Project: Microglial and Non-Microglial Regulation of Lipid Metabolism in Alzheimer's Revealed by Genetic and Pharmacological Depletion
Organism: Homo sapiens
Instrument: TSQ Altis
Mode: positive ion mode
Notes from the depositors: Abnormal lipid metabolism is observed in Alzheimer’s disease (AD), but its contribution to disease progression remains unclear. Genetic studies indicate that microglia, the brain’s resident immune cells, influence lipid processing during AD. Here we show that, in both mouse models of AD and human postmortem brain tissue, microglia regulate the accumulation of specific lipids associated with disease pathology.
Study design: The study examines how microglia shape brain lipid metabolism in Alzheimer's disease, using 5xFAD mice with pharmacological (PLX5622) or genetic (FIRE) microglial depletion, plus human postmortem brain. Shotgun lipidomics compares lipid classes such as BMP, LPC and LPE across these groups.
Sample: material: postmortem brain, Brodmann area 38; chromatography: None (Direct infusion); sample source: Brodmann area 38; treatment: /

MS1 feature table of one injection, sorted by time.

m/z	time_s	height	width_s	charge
748.9	402	4.8e5	25	1
625.7	402	3.5e5	8	-
715.1	402	2.9e5	5	-
673.7	403	9.6e5	7	-
675.5	403	7.4e5	6	-
779.0	403	5.6e5	6	-
631.4	403	5.0e5	28	-
647.0	403	3.8e5	22	-
961.5	403	3.6e5	18	-
824.8	403	3.6e5	6	-
750.9	403	3.3e5	10	-
838.9	403	3.1e5	10	-
844.9	403	2.9e5	6	-
629.4	404	3.2e5	7	-
702.6	404	3.0e5	12	-
635.5	404	2.8e5	6	-
621.1	405	5.0e5	35	-
701.0	405	3.8e5	7	-
607.0	405	3.6e5	9	-
618.7	405	3.1e5	6	-
654.7	405	2.9e5	14	-
622.6	406	2.9e5	16	-
902.3	406	2.8e5	22	-
778.1	406	5.2e5	14	-
863.6	406	4.0e5	9	-
645.4	406	3.9e5	7	-
854.2	406	3.3e5	10	-
846.2	406	3.1e5	4	-
679.8	407	6.1e5	5	-
708.7	407	5.0e5	12	-
830.8	407	3.4e5	6	-
719.2	407	3.3e5	6	-
714.6	407	3.1e5	19	-
662.2	408	3.9e5	4	-
610.5	408	3.6e5	26	-
667.2	408	3.2e5	6	-
951.4	408	3.0e5	45	-
744.9	408	2.7e5	20	-
704.0	409	4.2e5	14	-
665.4	409	4.1e5	23	-
601.3	409	3.5e5	34	-
656.7	409	3.5e5	6	-
821.3	410	4.8e5	7	-
604.0	410	2.9e5	24	-
611.5	410	2.8e5	7	-
899.1	410	2.8e5	14	-
674.3	410	7.5e5	22	-
890.5	410	3.9e5	12	-
889.5	410	3.7e5	19	-
733.0	410	3.3e5	7	-
927.8	411	3.2e5	26	-
714.1	411	2.9e5	4	-
666.5	412	4.8e5	22	-
671.3	412	3.9e5	18	-
668.5	412	3.1e5	10	-
753.2	413	7.8e5	6	-
700.2	414	4.2e5	18	-
635.1	414	3.0e5	10	-
656.4	415	4.5e5	6	-
763.9	416	3.1e5	8	-
